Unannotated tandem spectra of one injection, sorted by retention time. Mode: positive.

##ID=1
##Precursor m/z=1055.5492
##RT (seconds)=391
M/Z & INTENSITY \\
101.0724 & 21 \\
102.0569 & 26 \\
103.0545 & 17 \\
110.0727 & 40 \\
120.0835 & 67 \\
129.1052 & 100 \\
130.1086 & 27 \\
136.0788 & 41 \\
143.1203 & 14 \\
159.0960 & 14 \\
171.1526 & 14 \\
183.1523 & 14 \\
187.1117 & 29 \\
201.1261 & 17 \\
211.1115 & 16 \\
211.1480 & 15 \\
215.1061 & 20 \\
215.1460 & 20 \\
219.1168 & 15 \\
226.1237 & 20 \\
226.1571 & 21 \\
228.1379 & 17 \\
228.1758 & 17 \\
231.1003 & 17 \\
231.1754 & 20 \\
243.1396 & 25 \\
244.0955 & 16 \\
245.0887 & 15 \\
261.1651 & 20 \\
284.1282 & 21 \\
326.1418 & 14 \\
330.1376 & 16 \\
347.1082 & 19 \\
676.2455 & 17 \\
684.6343 & 15 \\
694.3824 & 16 \\

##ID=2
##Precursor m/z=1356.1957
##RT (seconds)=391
M/Z & INTENSITY \\
110.0743 & 33 \\
120.0838 & 100 \\
129.1045 & 62 \\
132.1039 & 23 \\
136.0786 & 60 \\
141.1050 & 19 \\
143.1207 & 29 \\
167.0849 & 18 \\
185.0970 & 20 \\
185.1313 & 30 \\
189.1275 & 44 \\
199.1834 & 18 \\
200.1074 & 23 \\
201.1256 & 38 \\
217.0896 & 17 \\
219.1182 & 26 \\
226.1264 & 19 \\
226.1597 & 20 \\
249.1629 & 24 \\
284.1307 & 69 \\
324.1369 & 20 \\
369.2278 & 26 \\
656.3524 & 18 \\
656.8577 & 18 \\
684.6287 & 17 \\
684.8749 & 22 \\
685.1332 & 28 \\
712.8887 & 17 \\
730.6547 & 23 \\
731.1539 & 20 \\
785.6909 & 24 \\
912.5001 & 24 \\
912.8380 & 34 \\
913.1721 & 20 \\
974.2197 & 19 \\
974.8868 & 26 \\

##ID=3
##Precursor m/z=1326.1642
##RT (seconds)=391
M/Z & INTENSITY \\
103.0570 & 33 \\
110.0738 & 52 \\
120.0838 & 71 \\
129.1051 & 100 \\
130.0665 & 22 \\
132.1055 & 28 \\
136.0790 & 75 \\
143.1210 & 38 \\
159.0947 & 28 \\
173.1335 & 24 \\
183.1525 & 27 \\
189.1272 & 59 \\
191.1217 & 39 \\
200.1077 & 26 \\
200.1419 & 22 \\
219.1168 & 37 \\
226.1248 & 22 \\
226.1591 & 39 \\
284.1280 & 85 \\
302.2119 & 35 \\
353.1900 & 22 \\
397.2174 & 27 \\
656.6096 & 31 \\
684.6151 & 35 \\
684.8711 & 33 \\
706.3907 & 24 \\
713.3989 & 37 \\
730.6503 & 27 \\
730.9071 & 27 \\
731.1572 & 33 \\
817.7074 & 25 \\
842.4666 & 24 \\
913.5115 & 28 \\
950.1855 & 32 \\
974.2130 & 22 \\
974.5444 & 30 \\

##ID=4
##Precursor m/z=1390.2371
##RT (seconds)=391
M/Z & INTENSITY \\
103.0568 & 16 \\
110.0728 & 22 \\
120.0838 & 100 \\
129.1053 & 59 \\
132.1055 & 23 \\
136.0794 & 56 \\
143.1211 & 24 \\
169.0993 & 23 \\
189.1281 & 34 \\
203.1067 & 26 \\
211.1488 & 17 \\
219.1168 & 23 \\
226.1261 & 18 \\
240.1010 & 15 \\
244.0960 & 15 \\
249.1647 & 14 \\
266.1632 & 26 \\
284.1299 & 51 \\
302.2128 & 19 \\
631.8402 & 14 \\
649.6058 & 16 \\
656.6008 & 24 \\
656.8614 & 18 \\
684.8757 & 23 \\
685.1324 & 17 \\
686.9805 & 17 \\
730.6593 & 16 \\
730.9134 & 16 \\
731.1606 & 25 \\
785.9328 & 15 \\
817.9496 & 15 \\
912.5020 & 21 \\
912.8362 & 19 \\
913.1684 & 26 \\
973.8711 & 14 \\
974.2095 & 26 \\

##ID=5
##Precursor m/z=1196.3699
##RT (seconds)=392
M/Z & INTENSITY \\
103.0567 & 17 \\
104.0542 & 16 \\
110.0740 & 62 \\
115.0871 & 19 \\
120.0829 & 76 \\
129.1055 & 100 \\
136.0784 & 64 \\
143.1209 & 34 \\
157.1007 & 26 \\
167.0862 & 23 \\
169.0977 & 18 \\
173.1315 & 19 \\
183.1534 & 26 \\
189.1266 & 38 \\
201.1275 & 19 \\
226.1212 & 24 \\
226.1587 & 30 \\
228.1796 & 17 \\
244.0995 & 18 \\
249.1622 & 18 \\
257.1309 & 20 \\
276.1762 & 21 \\
284.1321 & 50 \\
325.1959 & 22 \\
347.1789 & 19 \\
631.8362 & 17 \\
649.8549 & 19 \\
656.8594 & 17 \\
684.6301 & 18 \\
685.1282 & 34 \\
685.3729 & 20 \\
730.6485 & 22 \\
731.1525 & 19 \\
875.1473 & 19 \\
912.4999 & 18 \\
912.8428 & 23 \\

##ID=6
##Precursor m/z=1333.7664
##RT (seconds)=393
M/Z & INTENSITY \\
110.0718 & 21 \\
120.0817 & 89 \\
129.1027 & 100 \\
132.1022 & 28 \\
136.0766 & 74 \\
143.1190 & 17 \\
185.0950 & 21 \\
189.1242 & 58 \\
191.1180 & 25 \\
200.1042 & 23 \\
201.1242 & 16 \\
219.1152 & 17 \\
226.1214 & 19 \\
226.1539 & 17 \\
240.1007 & 16 \\
266.1617 & 20 \\
284.1245 & 72 \\
302.2084 & 16 \\
369.2112 & 16 \\
397.2109 & 19 \\
628.7343 & 18 \\
631.8293 & 16 \\
632.3237 & 17 \\
649.8574 & 16 \\
656.6006 & 22 \\
684.6178 & 30 \\
684.8679 & 20 \\
730.8987 & 17 \\
731.1450 & 18 \\
875.4605 & 23 \\
912.4927 & 23 \\
912.8224 & 20 \\
913.1598 & 23 \\
973.8522 & 20 \\
974.1966 & 21 \\
974.5266 & 28 \\

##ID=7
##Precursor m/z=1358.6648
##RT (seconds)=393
M/Z & INTENSITY \\
101.0726 & 24 \\
104.0549 & 16 \\
110.0726 & 18 \\
120.0817 & 100 \\
129.0642 & 14 \\
129.1027 & 79 \\
132.1021 & 24 \\
136.0766 & 68 \\
143.1190 & 19 \\
169.0998 & 19 \\
183.1498 & 22 \\
189.1228 & 39 \\
191.1193 & 16 \\
200.1037 & 18 \\
201.1245 & 18 \\
226.1566 & 18 \\
242.1523 & 14 \\
284.1263 & 53 \\
302.2118 & 27 \\
324.1345 & 19 \\
397.2132 & 17 \\
631.8335 & 18 \\
656.3478 & 28 \\
656.5948 & 28 \\
677.8606 & 15 \\
678.3657 & 15 \\
684.6165 & 24 \\
684.8662 & 17 \\
685.1183 & 19 \\
713.1370 & 15 \\
730.6448 & 14 \\
817.6854 & 18 \\
912.4842 & 21 \\
936.5092 & 17 \\
950.1895 & 16 \\
974.1904 & 21 \\

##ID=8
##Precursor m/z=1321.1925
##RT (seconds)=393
M/Z & INTENSITY \\
110.0726 & 24 \\
120.0811 & 100 \\
129.0680 & 31 \\
129.1019 & 61 \\
132.1024 & 19 \\
136.0758 & 59 \\
141.1010 & 18 \\
152.0575 & 17 \\
169.0985 & 21 \\
172.1155 & 17 \\
183.1515 & 18 \\
189.1243 & 28 \\
191.1189 & 18 \\
200.1020 & 28 \\
211.1427 & 17 \\
219.1152 & 18 \\
226.1177 & 33 \\
231.1000 & 18 \\
240.1043 & 17 \\
284.1259 & 75 \\
285.1237 & 22 \\
324.1266 & 25 \\
325.1919 & 22 \\
369.2179 & 25 \\
397.1889 & 18 \\
510.2331 & 21 \\
584.9149 & 17 \\
656.3530 & 18 \\
656.5953 & 24 \\
678.1202 & 17 \\
684.8683 & 33 \\
712.8914 & 21 \\
731.1396 & 20 \\
875.4597 & 20 \\
912.8257 & 21 \\
974.5381 & 39 \\

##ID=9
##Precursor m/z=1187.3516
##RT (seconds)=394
M/Z & INTENSITY \\
103.0548 & 16 \\
110.0707 & 30 \\
115.0856 & 14 \\
120.0813 & 85 \\
129.1027 & 100 \\
132.1040 & 13 \\
136.0759 & 63 \\
143.1187 & 16 \\
169.0971 & 16 \\
183.1491 & 12 \\
185.0933 & 13 \\
185.1295 & 20 \\
189.1241 & 20 \\
191.1177 & 15 \\
201.1257 & 17 \\
212.1375 & 11 \\
219.1122 & 14 \\
226.0800 & 11 \\
226.1180 & 19 \\
226.1556 & 16 \\
266.1608 & 14 \\
284.1253 & 26 \\
369.2104 & 15 \\
581.2827 & 11 \\
631.5726 & 11 \\
632.0725 & 11 \\
649.5942 & 13 \\
649.8494 & 11 \\
656.3415 & 12 \\
656.5856 & 20 \\
677.8581 & 11 \\
684.6169 & 16 \\
684.8698 & 15 \\
685.1122 & 13 \\
730.8926 & 12 \\
912.4988 & 12 \\

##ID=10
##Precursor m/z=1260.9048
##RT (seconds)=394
M/Z & INTENSITY \\
103.0559 & 18 \\
110.0723 & 31 \\
120.0815 & 100 \\
121.0849 & 16 \\
129.1030 & 59 \\
136.0755 & 58 \\
143.1191 & 24 \\
157.1318 & 13 \\
185.1288 & 20 \\
189.1240 & 30 \\
191.1179 & 16 \\
200.1044 & 20 \\
201.1225 & 19 \\
203.1038 & 16 \\
219.1140 & 14 \\
226.1175 & 19 \\
226.1559 & 26 \\
266.1636 & 14 \\
284.1254 & 61 \\
285.1324 & 15 \\
324.1315 & 15 \\
369.2144 & 14 \\
397.2069 & 13 \\
628.7386 & 16 \\
649.3502 & 15 \\
656.3427 & 21 \\
656.5913 & 18 \\
684.8601 & 14 \\
685.1194 & 18 \\
713.6439 & 14 \\
730.6392 & 15 \\
731.1572 & 19 \\
875.4612 & 16 \\
912.4867 & 15 \\
912.8163 & 24 \\
913.1429 & 16 \\

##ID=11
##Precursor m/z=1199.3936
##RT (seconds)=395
M/Z & INTENSITY \\
104.0525 & 21 \\
110.0715 & 33 \\
120.0820 & 96 \\
129.1021 & 100 \\
132.1021 & 26 \\
136.0762 & 81 \\
173.1276 & 19 \\
183.1494 & 20 \\
185.0924 & 17 \\
187.0734 & 20 \\
189.1231 & 30 \\
191.1194 & 17 \\
198.1225 & 22 \\
200.1048 & 19 \\
201.1219 & 18 \\
203.1065 & 17 \\
211.1426 & 19 \\
216.0987 & 23 \\
216.1309 & 23 \\
219.1149 & 22 \\
226.1205 & 17 \\
226.1538 & 17 \\
231.0996 & 20 \\
245.0804 & 16 \\
284.1252 & 56 \\
370.2127 & 17 \\
581.2872 & 20 \\
582.2838 & 19 \\
650.0911 & 18 \\
656.8475 & 21 \\
684.6169 & 25 \\
684.8650 & 27 \\
685.1154 & 26 \\
713.6376 & 19 \\
730.8924 & 29 \\
842.0955 & 17 \\

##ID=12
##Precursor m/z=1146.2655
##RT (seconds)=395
M/Z & INTENSITY \\
110.0712 & 49 \\
120.0809 & 100 \\
121.0838 & 19 \\
129.1021 & 98 \\
136.0765 & 71 \\
183.1107 & 18 \\
183.1481 & 24 \\
185.0922 & 23 \\
187.0516 & 18 \\
189.1233 & 41 \\
191.1194 & 20 \\
200.1024 & 23 \\
201.1217 & 19 \\
203.1013 & 18 \\
211.1436 & 21 \\
217.1360 & 21 \\
218.0856 & 17 \\
226.0822 & 16 \\
226.1166 & 44 \\
229.1182 & 18 \\
245.0760 & 19 \\
245.1258 & 19 \\
284.1248 & 64 \\
324.1270 & 16 \\
324.6888 & 18 \\
370.2136 & 17 \\
397.2083 & 17 \\
533.2957 & 21 \\
581.2888 & 20 \\
631.8168 & 18 \\
649.3517 & 18 \\
656.3399 & 31 \\
656.5912 & 21 \\
677.8591 & 19 \\
684.6109 & 17 \\
743.3680 & 17 \\

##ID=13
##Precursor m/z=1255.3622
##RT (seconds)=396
M/Z & INTENSITY \\
110.0714 & 43 \\
120.0810 & 100 \\
129.1016 & 83 \\
132.1025 & 32 \\
136.0756 & 72 \\
141.1014 & 17 \\
143.1188 & 20 \\
169.0957 & 17 \\
171.1133 & 21 \\
185.1676 & 16 \\
189.1237 & 25 \\
198.1231 & 16 \\
201.1241 & 41 \\
212.1393 & 17 \\
216.1003 & 17 \\
219.1102 & 19 \\
240.0994 & 16 \\
284.1240 & 81 \\
347.1722 & 17 \\
369.2076 & 21 \\
397.2066 & 21 \\
581.2782 & 16 \\
649.3413 & 19 \\
655.3261 & 19 \\
656.8391 & 16 \\
657.0928 & 18 \\
684.6103 & 35 \\
684.8638 & 21 \\
685.1118 & 26 \\
712.8885 & 17 \\
713.6317 & 17 \\
730.8959 & 17 \\
804.0691 & 17 \\
912.4874 & 18 \\
912.8192 & 20 \\
913.1494 & 16 \\

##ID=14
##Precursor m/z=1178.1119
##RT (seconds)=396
M/Z & INTENSITY \\
103.0550 & 14 \\
110.0705 & 28 \\
120.0811 & 100 \\
129.1025 & 82 \\
132.1024 & 17 \\
136.0757 & 57 \\
143.1176 & 18 \\
157.1329 & 14 \\
167.0806 & 19 \\
171.1125 & 17 \\
183.1499 & 15 \\
189.1233 & 38 \\
191.1177 & 17 \\
201.1236 & 19 \\
211.1420 & 13 \\
212.1411 & 14 \\
216.0979 & 14 \\
226.1184 & 24 \\
226.1554 & 21 \\
244.0918 & 14 \\
245.1246 & 16 \\
249.1220 & 19 \\
276.1743 & 14 \\
284.1241 & 34 \\
285.1254 & 15 \\
363.1676 & 16 \\
369.2121 & 21 \\
397.2081 & 20 \\
603.3110 & 14 \\
631.8197 & 19 \\
684.8636 & 14 \\
685.1201 & 13 \\
731.3839 & 16 \\
780.3927 & 15 \\
912.4989 & 13 \\
974.2021 & 15 \\

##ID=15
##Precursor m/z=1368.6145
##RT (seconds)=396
M/Z & INTENSITY \\
101.0706 & 23 \\
110.0709 & 26 \\
119.0469 & 18 \\
120.0817 & 90 \\
129.1026 & 71 \\
132.1007 & 20 \\
136.0762 & 88 \\
143.1164 & 37 \\
183.1486 & 20 \\
185.0880 & 20 \\
185.1277 & 21 \\
187.0521 & 20 \\
189.1227 & 48 \\
200.1059 & 18 \\
219.1124 & 27 \\
226.1185 & 23 \\
231.1079 & 18 \\
240.0990 & 19 \\
249.1566 & 17 \\
284.1241 & 100 \\
324.1267 & 22 \\
369.2095 & 33 \\
397.2092 & 26 \\
581.3036 & 19 \\
632.0791 & 18 \\
656.3465 & 18 \\
684.8633 & 27 \\
694.3694 & 18 \\
713.6327 & 17 \\
730.6335 & 23 \\
730.9008 & 32 \\
731.1435 & 35 \\
780.7420 & 18 \\
858.2156 & 18 \\
875.4540 & 22 \\
912.8090 & 25 \\

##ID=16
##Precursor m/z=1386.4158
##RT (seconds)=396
M/Z & INTENSITY \\
101.0722 & 21 \\
110.0718 & 46 \\
120.0808 & 97 \\
121.0838 & 30 \\
129.1022 & 69 \\
130.1046 & 21 \\
133.1052 & 19 \\
136.0759 & 62 \\
171.1178 & 30 \\
183.1498 & 33 \\
189.1225 & 78 \\
191.1198 & 26 \\
197.0745 & 75 \\
198.0771 & 34 \\
200.1060 & 28 \\
201.1228 & 24 \\
219.1141 & 25 \\
226.1197 & 28 \\
240.0976 & 37 \\
284.1229 & 100 \\
324.1284 & 35 \\
363.1666 & 22 \\
369.2107 & 25 \\
397.2072 & 26 \\
631.5767 & 19 \\
650.0849 & 22 \\
677.6173 & 21 \\
677.8652 & 20 \\
684.8616 & 27 \\
685.1170 & 24 \\
731.1344 & 24 \\
875.1142 & 26 \\
912.8367 & 28 \\
913.1451 & 30 \\
936.4888 & 21 \\
974.1817 & 28 \\

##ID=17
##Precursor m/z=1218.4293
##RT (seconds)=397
M/Z & INTENSITY \\
101.0705 & 18 \\
110.0714 & 18 \\
120.0800 & 100 \\
129.1020 & 72 \\
136.0743 & 46 \\
143.1180 & 19 \\
157.1334 & 15 \\
159.0922 & 20 \\
185.1284 & 13 \\
189.1236 & 34 \\
191.1170 & 13 \\
201.1237 & 21 \\
213.1590 & 13 \\
219.1112 & 22 \\
226.1213 & 17 \\
226.1551 & 18 \\
240.0988 & 22 \\
249.1250 & 14 \\
284.1241 & 47 \\
285.1290 & 16 \\
369.2127 & 13 \\
397.2121 & 21 \\
581.2906 & 15 \\
631.5763 & 13 \\
646.3226 & 13 \\
656.3439 & 18 \\
656.5904 & 20 \\
656.8382 & 13 \\
657.1009 & 13 \\
684.6187 & 15 \\
684.8616 & 23 \\
685.1154 & 21 \\
730.8910 & 19 \\
875.4576 & 18 \\
912.4825 & 17 \\
912.8257 & 15 \\

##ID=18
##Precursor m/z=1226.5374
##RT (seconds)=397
M/Z & INTENSITY \\
101.0732 & 22 \\
103.0556 & 16 \\
110.0732 & 41 \\
120.0831 & 100 \\
129.1049 & 66 \\
136.0775 & 66 \\
143.0822 & 17 \\
157.1360 & 16 \\
187.0756 & 14 \\
189.1262 & 44 \\
199.1803 & 16 \\
200.1440 & 15 \\
201.1251 & 19 \\
203.1060 & 16 \\
219.1197 & 17 \\
226.1211 & 22 \\
226.1580 & 14 \\
231.1022 & 16 \\
277.1277 & 14 \\
284.1284 & 45 \\
324.1328 & 16 \\
347.1755 & 20 \\
369.2170 & 24 \\
397.2159 & 25 \\
581.2934 & 15 \\
631.5880 & 16 \\
638.3552 & 14 \\
656.3478 & 20 \\
656.5987 & 21 \\
656.8558 & 14 \\
677.6204 & 16 \\
684.8738 & 15 \\
685.1262 & 18 \\
685.3713 & 20 \\
842.1063 & 16 \\
913.1886 & 14 \\

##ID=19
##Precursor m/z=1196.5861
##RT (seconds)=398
M/Z & INTENSITY \\
103.0569 & 27 \\
110.0737 & 42 \\
120.0827 & 100 \\
129.1044 & 89 \\
132.1046 & 44 \\
136.0783 & 51 \\
141.1043 & 24 \\
143.1186 & 21 \\
157.1021 & 23 \\
167.0844 & 20 \\
171.1163 & 18 \\
183.1528 & 29 \\
185.0937 & 18 \\
189.1272 & 39 \\
191.1213 & 28 \\
199.0750 & 19 \\
200.1063 & 21 \\
201.1275 & 19 \\
226.1229 & 19 \\
231.1223 & 20 \\
240.1019 & 17 \\
249.1622 & 27 \\
266.1671 & 19 \\
280.1701 & 22 \\
284.1295 & 60 \\
298.1795 & 18 \\
324.1336 & 21 \\
563.2928 & 18 \\
628.3510 & 17 \\
656.3550 & 26 \\
656.8544 & 28 \\
684.6245 & 23 \\
713.3958 & 26 \\
730.9102 & 39 \\
842.1113 & 23 \\
912.8299 & 18 \\

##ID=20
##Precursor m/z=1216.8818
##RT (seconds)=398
M/Z & INTENSITY \\
110.0746 & 32 \\
120.0833 & 95 \\
129.1042 & 100 \\
131.0816 & 17 \\
136.0775 & 70 \\
143.1217 & 21 \\
169.1006 & 17 \\
171.1158 & 24 \\
183.1510 & 22 \\
185.0938 & 21 \\
189.1250 & 25 \\
191.1224 & 21 \\
200.1408 & 16 \\
201.1257 & 19 \\
211.1471 & 23 \\
217.1378 & 20 \\
226.1227 & 21 \\
226.1585 & 18 \\
231.1000 & 17 \\
244.0968 & 32 \\
248.1569 & 16 \\
257.1282 & 20 \\
284.1315 & 30 \\
297.1916 & 18 \\
302.2141 & 17 \\
369.2150 & 19 \\
397.2085 & 25 \\
610.0895 & 16 \\
631.8334 & 16 \\
649.3586 & 17 \\
656.6020 & 20 \\
656.8509 & 16 \\
684.6221 & 22 \\
684.8704 & 34 \\
874.7980 & 23 \\
973.8527 & 20 \\

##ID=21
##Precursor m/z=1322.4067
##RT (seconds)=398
M/Z & INTENSITY \\
103.0550 & 18 \\
110.0723 & 32 \\
119.0489 & 19 \\
120.0827 & 100 \\
129.1040 & 98 \\
132.1015 & 22 \\
136.0773 & 53 \\
152.0574 & 19 \\
167.0855 & 20 \\
173.1289 & 19 \\
183.1507 & 17 \\
189.1274 & 36 \\
191.1209 & 23 \\
201.1287 & 33 \\
204.0858 & 16 \\
211.1468 & 17 \\
216.0985 & 22 \\
219.1200 & 21 \\
226.1227 & 34 \\
226.1593 & 17 \\
244.0960 & 21 \\
249.1619 & 19 \\
266.1668 & 19 \\
284.1278 & 59 \\
397.2128 & 19 \\
581.2869 & 20 \\
607.9839 & 18 \\
649.8526 & 22 \\
656.3579 & 18 \\
656.6048 & 21 \\
656.8528 & 20 \\
684.8676 & 22 \\
713.3901 & 27 \\
785.4241 & 17 \\
912.8445 & 24 \\
913.1696 & 27 \\

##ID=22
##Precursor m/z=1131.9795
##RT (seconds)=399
M/Z & INTENSITY \\
102.0589 & 9 \\
103.0598 & 8 \\
104.0567 & 10 \\
110.0769 & 38 \\
120.0856 & 58 \\
121.0883 & 9 \\
129.1070 & 28 \\
132.1073 & 8 \\
136.0806 & 29 \\
169.0851 & 17 \\
170.0860 & 8 \\
173.1336 & 13 \\
186.1301 & 9 \\
191.1246 & 12 \\
197.0815 & 100 \\
198.0876 & 13 \\
199.0798 & 8 \\
201.1302 & 10 \\
213.0934 & 8 \\
217.1400 & 10 \\
219.1218 & 10 \\
221.1396 & 8 \\
226.1273 & 9 \\
237.1367 & 8 \\
251.1318 & 29 \\
272.1149 & 9 \\
279.1275 & 30 \\
284.1347 & 23 \\
341.1558 & 8 \\
392.2140 & 17 \\
454.2475 & 12 \\
626.2799 & 9 \\
631.8486 & 10 \\
656.8566 & 10 \\
684.8907 & 10 \\
685.3901 & 10 \\

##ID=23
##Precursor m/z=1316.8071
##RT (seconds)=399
M/Z & INTENSITY \\
110.0763 & 30 \\
120.0857 & 89 \\
129.1066 & 77 \\
136.0801 & 100 \\
143.1229 & 34 \\
167.0874 & 34 \\
185.1376 & 25 \\
185.1713 & 22 \\
189.1300 & 29 \\
191.1251 & 35 \\
198.1331 & 24 \\
201.1323 & 35 \\
203.1076 & 22 \\
211.1509 & 26 \\
213.1652 & 25 \\
226.1291 & 25 \\
226.1611 & 42 \\
231.1269 & 23 \\
242.1575 & 24 \\
249.1696 & 35 \\
284.1349 & 60 \\
302.2200 & 29 \\
324.1382 & 29 \\
370.2255 & 28 \\
405.2310 & 23 \\
565.2705 & 27 \\
656.6121 & 32 \\
684.6406 & 24 \\
684.8987 & 25 \\
685.1483 & 26 \\
685.3933 & 28 \\
730.9183 & 25 \\
731.1662 & 31 \\
731.4164 & 24 \\
912.8450 & 23 \\
974.9080 & 23 \\

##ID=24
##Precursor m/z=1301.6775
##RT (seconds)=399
M/Z & INTENSITY \\
101.0763 & 16 \\
102.0572 & 24 \\
110.0756 & 31 \\
120.0849 & 100 \\
129.0703 & 14 \\
129.1073 & 48 \\
136.0800 & 65 \\
169.1017 & 21 \\
171.1165 & 17 \\
183.1556 & 14 \\
187.0804 & 17 \\
189.1295 & 20 \\
200.1073 & 13 \\
226.1260 & 16 \\
231.1080 & 13 \\
249.1674 & 17 \\
280.1750 & 13 \\
284.1347 & 45 \\
324.1396 & 13 \\
397.2207 & 23 \\
649.3677 & 14 \\
656.3613 & 17 \\
656.6253 & 15 \\
656.8687 & 19 \\
657.1147 & 14 \\
678.1443 & 14 \\
684.6334 & 19 \\
684.8858 & 26 \\
685.1468 & 15 \\
685.3943 & 15 \\
702.8978 & 14 \\
731.1755 & 14 \\
738.0438 & 14 \\
874.8159 & 18 \\
912.8462 & 17 \\
950.8917 & 17 \\

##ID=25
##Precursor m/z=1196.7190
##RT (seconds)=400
M/Z & INTENSITY \\
103.0587 & 18 \\
110.0743 & 48 \\
120.0854 & 100 \\
121.0891 & 19 \\
129.1085 & 59 \\
130.1091 & 24 \\
132.1063 & 29 \\
136.0815 & 76 \\
157.1402 & 18 \\
183.1174 & 21 \\
183.1550 & 21 \\
185.1366 & 20 \\
189.1320 & 40 \\
191.1237 & 20 \\
197.1730 & 23 \\
201.1288 & 37 \\
217.1416 & 22 \\
226.1246 & 20 \\
242.1587 & 19 \\
266.1716 & 20 \\
284.1341 & 52 \\
324.1397 & 19 \\
369.2207 & 21 \\
632.6126 & 22 \\
649.6206 & 32 \\
656.3666 & 26 \\
656.6146 & 52 \\
684.6549 & 18 \\
684.8885 & 33 \\
685.1413 & 26 \\
730.6799 & 21 \\
780.7477 & 22 \\
813.1367 & 20 \\
842.4572 & 25 \\
875.4802 & 19 \\
913.1887 & 23 \\

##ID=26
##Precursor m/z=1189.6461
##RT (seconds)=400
M/Z & INTENSITY \\
110.0738 & 24 \\
120.0853 & 100 \\
129.1070 & 78 \\
136.0801 & 53 \\
157.1396 & 27 \\
171.1209 & 16 \\
173.1344 & 14 \\
183.1557 & 20 \\
189.1293 & 31 \\
191.1272 & 14 \\
198.1307 & 22 \\
201.1334 & 15 \\
211.1539 & 16 \\
217.0895 & 15 \\
217.1406 & 21 \\
226.1283 & 32 \\
226.1620 & 27 \\
240.1017 & 22 \\
249.1673 & 16 \\
284.1336 & 47 \\
347.1862 & 16 \\
397.2229 & 15 \\
599.3248 & 14 \\
631.5881 & 26 \\
631.8449 & 18 \\
649.3570 & 15 \\
654.8578 & 18 \\
656.6125 & 18 \\
656.8689 & 19 \\
684.6403 & 19 \\
684.8870 & 20 \\
685.1360 & 23 \\
730.9238 & 14 \\
731.1768 & 15 \\
912.8654 & 15 \\
974.2321 & 16 \\

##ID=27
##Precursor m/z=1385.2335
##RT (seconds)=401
M/Z & INTENSITY \\
103.0596 & 10 \\
110.0771 & 23 \\
120.0853 & 55 \\
129.0720 & 9 \\
129.1077 & 32 \\
132.1102 & 9 \\
136.0814 & 35 \\
169.0868 & 18 \\
173.1373 & 11 \\
185.1387 & 9 \\
185.1743 & 9 \\
189.1315 & 12 \\
191.1263 & 12 \\
197.0829 & 100 \\
198.0877 & 12 \\
200.1122 & 10 \\
201.1319 & 11 \\
211.1546 & 9 \\
213.1699 & 10 \\
216.1090 & 9 \\
219.1227 & 9 \\
279.1294 & 17 \\
284.1353 & 34 \\
341.1601 & 11 \\
347.1827 & 9 \\
397.2243 & 16 \\
609.3314 & 9 \\
677.6544 & 10 \\
684.6532 & 9 \\
685.1525 & 9 \\
713.4163 & 10 \\
730.9304 & 11 \\
842.1343 & 9 \\
875.1624 & 10 \\
912.8667 & 11 \\
974.2280 & 10 \\

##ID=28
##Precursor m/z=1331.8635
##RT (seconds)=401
M/Z & INTENSITY \\
102.0605 & 35 \\
110.0763 & 28 \\
120.0857 & 100 \\
129.1078 & 79 \\
132.1063 & 25 \\
136.0822 & 35 \\
137.0855 & 29 \\
143.1260 & 24 \\
183.1579 & 26 \\
185.0997 & 26 \\
189.1325 & 40 \\
191.1262 & 40 \\
201.1307 & 24 \\
212.1523 & 24 \\
213.1686 & 27 \\
217.1417 & 27 \\
219.1206 & 43 \\
226.1262 & 31 \\
231.1086 & 32 \\
242.1630 & 22 \\
249.1343 & 22 \\
284.1375 & 84 \\
649.3717 & 31 \\
649.8774 & 34 \\
656.8743 & 37 \\
677.8981 & 23 \\
678.1501 & 24 \\
684.8913 & 29 \\
685.1418 & 26 \\
685.4058 & 30 \\
730.9215 & 36 \\
731.1760 & 29 \\
875.4832 & 23 \\
898.5188 & 25 \\
912.5227 & 24 \\
912.8563 & 33 \\

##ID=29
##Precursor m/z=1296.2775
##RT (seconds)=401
M/Z & INTENSITY \\
110.0765 & 27 \\
120.0858 & 98 \\
129.1071 & 100 \\
132.1065 & 30 \\
136.0810 & 79 \\
141.1080 & 22 \\
143.1255 & 25 \\
183.1572 & 34 \\
184.1580 & 20 \\
185.1036 & 20 \\
185.1355 & 22 \\
186.1036 & 20 \\
189.1339 & 20 \\
200.1105 & 23 \\
201.1334 & 32 \\
211.1532 & 20 \\
217.1415 & 22 \\
219.1189 & 21 \\
226.1653 & 22 \\
242.1608 & 24 \\
266.1693 & 22 \\
284.1366 & 54 \\
369.2315 & 28 \\
383.2321 & 21 \\
628.5685 & 24 \\
654.8606 & 20 \\
656.6143 & 37 \\
656.8697 & 26 \\
677.8950 & 20 \\
684.6476 & 29 \\
684.8970 & 24 \\
730.6811 & 20 \\
731.4277 & 21 \\
804.4343 & 22 \\
875.5065 & 20 \\
913.1803 & 26 \\

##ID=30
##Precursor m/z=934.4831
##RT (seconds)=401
M/Z & INTENSITY \\
110.0762 & 61 \\
120.0861 & 67 \\
127.0921 & 17 \\
129.1083 & 100 \\
130.0694 & 17 \\
136.0833 & 73 \\
157.1021 & 18 \\
159.0959 & 22 \\
166.0665 & 23 \\
167.1248 & 18 \\
169.1048 & 23 \\
171.1190 & 19 \\
185.1016 & 21 \\
185.1362 & 32 \\
185.1737 & 22 \\
186.1320 & 16 \\
199.1139 & 17 \\
201.1338 & 37 \\
212.1129 & 18 \\
213.0969 & 31 \\
220.1205 & 24 \\
226.1302 & 18 \\
228.1431 & 23 \\
233.1755 & 17 \\
237.1447 & 61 \\
240.1481 & 20 \\
284.1356 & 30 \\
350.2342 & 21 \\
420.2191 & 18 \\
451.2846 & 22 \\
577.3710 & 17 \\
630.3936 & 18 \\
655.3587 & 24 \\
676.3904 & 19 \\
682.3845 & 17 \\
759.1252 & 18 \\

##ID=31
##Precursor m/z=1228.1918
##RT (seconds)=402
M/Z & INTENSITY \\
104.0558 & 17 \\
110.0753 & 24 \\
115.0892 & 20 \\
120.0863 & 89 \\
129.1076 & 100 \\
132.1078 & 34 \\
136.0817 & 86 \\
143.1248 & 22 \\
159.0831 & 20 \\
169.1029 & 17 \\
189.1316 & 45 \\
191.1269 & 20 \\
211.1503 & 18 \\
216.1076 & 17 \\
219.1219 & 17 \\
226.1303 & 25 \\
226.1623 & 22 \\
231.1318 & 16 \\
242.1608 & 22 \\
277.1661 & 21 \\
284.1377 & 80 \\
285.1411 & 18 \\
300.1467 & 18 \\
369.2310 & 18 \\
397.2216 & 24 \\
631.6015 & 19 \\
632.3422 & 21 \\
649.3703 & 23 \\
649.6288 & 20 \\
656.3771 & 22 \\
656.6243 & 26 \\
656.8615 & 32 \\
684.6471 & 21 \\
684.8911 & 31 \\
685.1432 & 24 \\
730.9256 & 25 \\

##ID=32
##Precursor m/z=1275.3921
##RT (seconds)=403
M/Z & INTENSITY \\
110.0751 & 25 \\
120.0849 & 100 \\
129.1079 & 69 \\
136.0803 & 54 \\
137.0811 & 17 \\
143.1247 & 29 \\
185.1010 & 19 \\
189.1322 & 35 \\
213.1652 & 21 \\
216.1076 & 17 \\
219.1227 & 20 \\
226.1304 & 23 \\
231.1081 & 17 \\
244.1055 & 17 \\
245.0905 & 16 \\
249.1725 & 18 \\
266.1727 & 20 \\
284.1349 & 81 \\
347.1844 & 17 \\
369.2272 & 18 \\
397.2208 & 16 \\
452.2520 & 18 \\
631.8486 & 17 \\
632.1057 & 17 \\
656.3734 & 30 \\
656.6193 & 20 \\
684.6382 & 16 \\
684.8901 & 16 \\
685.1437 & 21 \\
685.3808 & 25 \\
713.4174 & 22 \\
730.6714 & 16 \\
730.9229 & 21 \\
731.1798 & 22 \\
912.5390 & 18 \\
912.8563 & 23 \\

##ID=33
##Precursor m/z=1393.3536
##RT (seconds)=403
M/Z & INTENSITY \\
103.0582 & 39 \\
110.0755 & 26 \\
120.0868 & 75 \\
129.1070 & 77 \\
136.0828 & 99 \\
157.1037 & 26 \\
167.0864 & 30 \\
181.0688 & 27 \\
185.0992 & 33 \\
189.1322 & 38 \\
191.1262 & 36 \\
201.1302 & 34 \\
204.1021 & 24 \\
219.1235 & 27 \\
226.1263 & 25 \\
264.1446 & 24 \\
284.1339 & 100 \\
285.1364 & 26 \\
310.2260 & 30 \\
405.2282 & 42 \\
555.3351 & 27 \\
603.3209 & 28 \\
631.8554 & 24 \\
656.3714 & 28 \\
656.6155 & 31 \\
656.8713 & 68 \\
684.6414 & 37 \\
685.1375 & 66 \\
713.4216 & 38 \\
730.9305 & 47 \\
767.6854 & 31 \\
875.4875 & 24 \\
912.8530 & 36 \\
913.1786 & 28 \\
974.9033 & 33 \\
1233.5128 & 26 \\

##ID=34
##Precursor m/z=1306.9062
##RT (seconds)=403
M/Z & INTENSITY \\
101.0741 & 22 \\
110.0758 & 41 \\
120.0858 & 91 \\
129.1072 & 100 \\
132.1069 & 32 \\
136.0816 & 58 \\
159.0949 & 28 \\
171.1185 & 27 \\
173.1356 & 24 \\
183.1575 & 19 \\
185.0972 & 24 \\
189.1319 & 42 \\
191.1264 & 24 \\
203.1096 & 20 \\
211.1528 & 22 \\
219.1204 & 23 \\
226.1269 & 21 \\
235.1235 & 32 \\
280.1735 & 25 \\
284.1349 & 87 \\
285.1373 & 23 \\
298.1889 & 22 \\
310.2201 & 24 \\
324.1417 & 19 \\
343.1303 & 20 \\
343.1688 & 19 \\
347.1874 & 23 \\
649.6110 & 22 \\
656.6241 & 20 \\
656.8774 & 27 \\
677.8926 & 24 \\
684.6339 & 32 \\
731.1798 & 25 \\
738.3876 & 32 \\
912.8519 & 27 \\
913.1859 & 26 \\

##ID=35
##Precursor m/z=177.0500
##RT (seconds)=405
M/Z & INTENSITY \\
68.0266 & 2 \\
85.0386 & 2 \\
86.9853 & 3 \\
93.0308 & 5 \\
93.9646 & 2 \\
94.0384 & 3 \\
112.9584 & 2 \\
117.0662 & 3 \\
118.9188 & 2 \\
119.0489 & 6 \\
120.0225 & 2 \\
121.0266 & 26 \\
122.0286 & 12 \\
135.9242 & 2 \\
149.0200 & 100 \\
150.0225 & 13 \\
155.0270 & 2 \\
155.9689 & 2 \\

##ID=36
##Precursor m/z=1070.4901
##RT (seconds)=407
M/Z & INTENSITY \\
101.0709 & 16 \\
110.0716 & 100 \\
120.0797 & 54 \\
129.1026 & 84 \\
130.1049 & 15 \\
136.0753 & 29 \\
141.1022 & 18 \\
159.0905 & 28 \\
169.0967 & 35 \\
171.1132 & 21 \\
181.1037 & 15 \\
185.0892 & 25 \\
185.1637 & 53 \\
186.1223 & 17 \\
186.1684 & 17 \\
209.1029 & 18 \\
212.1013 & 18 \\
213.1594 & 44 \\
216.1352 & 21 \\
220.1075 & 17 \\
226.1558 & 19 \\
237.1324 & 33 \\
249.1277 & 15 \\
251.1456 & 21 \\
252.1500 & 16 \\
270.1439 & 20 \\
284.1253 & 30 \\
298.1369 & 15 \\
323.1752 & 15 \\
444.2350 & 14 \\
447.2122 & 15 \\
498.2548 & 16 \\
500.2516 & 17 \\
529.2576 & 15 \\
611.3326 & 22 \\
813.3995 & 15 \\

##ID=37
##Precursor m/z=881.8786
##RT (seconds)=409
M/Z & INTENSITY \\
103.0566 & 13 \\
110.0726 & 92 \\
120.0821 & 58 \\
129.1036 & 100 \\
136.0766 & 42 \\
156.0782 & 13 \\
159.0918 & 21 \\
166.0623 & 17 \\
169.0959 & 11 \\
171.1138 & 12 \\
173.1294 & 19 \\
185.1664 & 29 \\
186.1264 & 19 \\
187.0740 & 11 \\
199.1088 & 13 \\
201.1267 & 20 \\
209.1039 & 19 \\
209.1404 & 18 \\
212.1042 & 18 \\
213.0896 & 22 \\
213.1613 & 19 \\
216.1380 & 13 \\
220.1111 & 12 \\
226.1561 & 11 \\
228.1353 & 11 \\
237.1367 & 34 \\
240.1360 & 17 \\
251.1525 & 13 \\
266.1640 & 11 \\
284.1277 & 27 \\
292.1342 & 15 \\
298.1422 & 18 \\
350.2190 & 16 \\
451.2712 & 16 \\
498.2635 & 11 \\
655.3400 & 11 \\

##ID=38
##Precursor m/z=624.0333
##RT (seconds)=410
M/Z & INTENSITY \\
393.9710 & 4 \\
415.9738 & 2 \\
455.9868 & 3 \\
475.9954 & 3 \\
477.9893 & 5 \\
540.0067 & 12 \\
558.0169 & 4 \\
622.0313 & 100 \\
624.0350 & 3 \\

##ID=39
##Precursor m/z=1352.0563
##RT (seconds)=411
M/Z & INTENSITY \\
110.0713 & 23 \\
120.0809 & 68 \\
129.1022 & 100 \\
132.1035 & 17 \\
136.0762 & 49 \\
138.0537 & 41 \\
143.1167 & 15 \\
152.0560 & 17 \\
168.0647 & 20 \\
187.0501 & 18 \\
189.1236 & 36 \\
201.1244 & 16 \\
204.0851 & 15 \\
213.1609 & 20 \\
219.1158 & 15 \\
226.1176 & 37 \\
284.1243 & 50 \\
347.1733 & 16 \\
369.2099 & 16 \\
397.2091 & 18 \\
532.2674 & 15 \\
590.3019 & 16 \\
628.7386 & 15 \\
631.8223 & 19 \\
656.3357 & 21 \\
656.6058 & 17 \\
656.8449 & 16 \\
684.8630 & 32 \\
685.1171 & 38 \\
685.3787 & 16 \\
730.8982 & 19 \\
731.1384 & 31 \\
869.4615 & 15 \\
912.8168 & 18 \\
974.1924 & 23 \\
1279.5571 & 15 \\

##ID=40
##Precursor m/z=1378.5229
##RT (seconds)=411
M/Z & INTENSITY \\
110.0712 & 26 \\
120.0809 & 100 \\
129.1014 & 82 \\
132.1013 & 27 \\
136.0745 & 84 \\
138.0562 & 41 \\
143.1178 & 29 \\
152.0566 & 33 \\
167.0804 & 36 \\
168.0637 & 41 \\
186.0751 & 23 \\
189.1225 & 36 \\
191.1188 & 30 \\
204.0876 & 37 \\
211.1439 & 29 \\
219.1125 & 27 \\
226.1579 & 24 \\
232.1223 & 23 \\
240.0968 & 26 \\
249.1617 & 24 \\
284.1229 & 69 \\
298.1730 & 22 \\
324.1378 & 27 \\
397.2166 & 26 \\
405.2125 & 34 \\
624.8336 & 23 \\
631.5797 & 28 \\
649.3638 & 30 \\
685.1093 & 32 \\
730.6363 & 29 \\
730.8885 & 27 \\
766.3778 & 23 \\
841.7644 & 35 \\
912.5035 & 24 \\
973.8730 & 35 \\
974.2010 & 24 \\

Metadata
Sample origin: Homo sapiens
MS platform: maXis
Method: aqueous extract, maXis
Material: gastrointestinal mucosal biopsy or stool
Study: Human dataset
Repository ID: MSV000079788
